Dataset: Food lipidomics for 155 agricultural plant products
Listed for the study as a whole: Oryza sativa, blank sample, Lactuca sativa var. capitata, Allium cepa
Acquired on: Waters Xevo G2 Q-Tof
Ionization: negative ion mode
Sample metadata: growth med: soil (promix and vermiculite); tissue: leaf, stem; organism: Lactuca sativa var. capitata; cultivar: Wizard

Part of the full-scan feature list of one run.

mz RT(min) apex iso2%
225.798 13.38 1.6e2 -
228.980 13.38 4.0e2 -
174.959 13.38 2.8e2 -
232.765 13.38 6.8e2 -
134.037 13.38 1.6e2 -
234.761 13.39 3.3e2 -
341.047 13.40 2.4e2 -
123.055 13.40 1.8e2 -
691.439 13.40 1.7e2 -
280.819 13.40 2.6e2 -
102.948 13.40 2.2e2 -
187.864 13.40 2.0e2 -
184.924 13.41 2.9e2 -
214.962 13.41 1.6e2 -
223.800 13.41 2.8e2 -
693.449 13.41 2.5e2 -
210.949 13.42 5.1e2 -
136.860 13.42 4.4e2 -
146.940 13.42 1.6e2 -
144.879 13.44 3.1e2 -
276.738 13.44 4.4e2 -
320.714 13.44 2.0e2 -
184.922 13.46 2.9e2 -
106.039 13.46 3.7e2 -
276.740 13.46 3.2e2 -
671.468 13.46 2.7e2 -
278.740 13.46 2.4e2 -
136.863 13.46 4.0e2 -
230.764 13.46 3.6e2 -
236.761 13.47 2.8e2 -
102.948 13.47 2.4e2 -
253.990 13.47 1.8e2 -
146.964 13.49 2.4e2 -
107.024 13.50 3.5e2 -
234.762 13.51 6.5e2 -
228.977 13.51 4.1e2 -
136.859 13.51 2.8e2 -
162.835 13.51 2.8e2 -
280.818 13.51 1.5e2 -
206.976 13.51 1.9e2 -
168.903 13.52 2.3e2 -
142.881 13.52 2.3e2 -
180.838 13.52 5.9e2 -
695.466 13.52 4.3e2 -
203.939 13.52 3.1e2 -
322.714 13.52 2.9e2 -
178.974 13.53 4.3e2 -
256.953 13.53 2.2e2 -
148.053 13.53 1.5e2 -
210.948 13.54 3.9e2 -
320.718 13.54 2.5e2 -
669.441 13.54 1.9e2 -
232.765 13.54 4.7e2 -
144.882 13.54 2.1e2 -
166.907 13.55 4.8e2 -
341.051 13.55 2.6e2 -
228.983 13.55 2.0e2 -
160.839 13.56 2.2e2 -
252.997 13.56 2.4e2 -
228.979 13.57 2.7e2 -
162.839 13.58 2.8e2 -
180.841 13.58 6.1e2 -
278.737 13.59 1.9e2 -
232.765 13.59 3.7e2 -
230.770 13.59 3.0e2 -
146.939 13.59 2.4e2 -
144.881 13.59 2.0e2 -
180.837 13.61 3.0e2 -
160.840 13.61 2.4e2 -
141.869 13.61 1.6e2 -
184.915 13.62 3.8e2 -
174.957 13.62 2.4e2 -
276.745 13.63 2.9e2 -
253.000 13.63 1.9e2 -
144.886 13.63 2.1e2 -
256.958 13.63 2.0e2 -
251.999 13.63 3.0e2 -
109.039 13.64 4.8e2 -
322.713 13.64 2.1e2 -
136.864 13.65 3.5e2 -
320.715 13.65 2.2e2 -
276.740 13.66 4.3e2 -
166.907 13.66 3.3e2 -
203.944 13.66 2.6e2 -
168.903 13.66 1.8e2 -
106.042 13.67 2.2e2 -
162.834 13.67 1.6e2 -
144.881 13.68 1.9e2 -
109.045 13.68 3.3e2 -
176.843 13.69 5.3e2 -
228.978 13.69 3.8e2 -
160.844 13.70 2.7e2 -
320.711 13.70 2.4e2 -
182.956 13.70 1.9e2 -
178.977 13.71 2.9e2 -
162.837 13.71 2.7e2 -
234.762 13.71 2.6e2 -
206.973 13.71 2.1e2 -
123.903 13.71 1.7e2 -
205.936 13.72 1.8e2 -
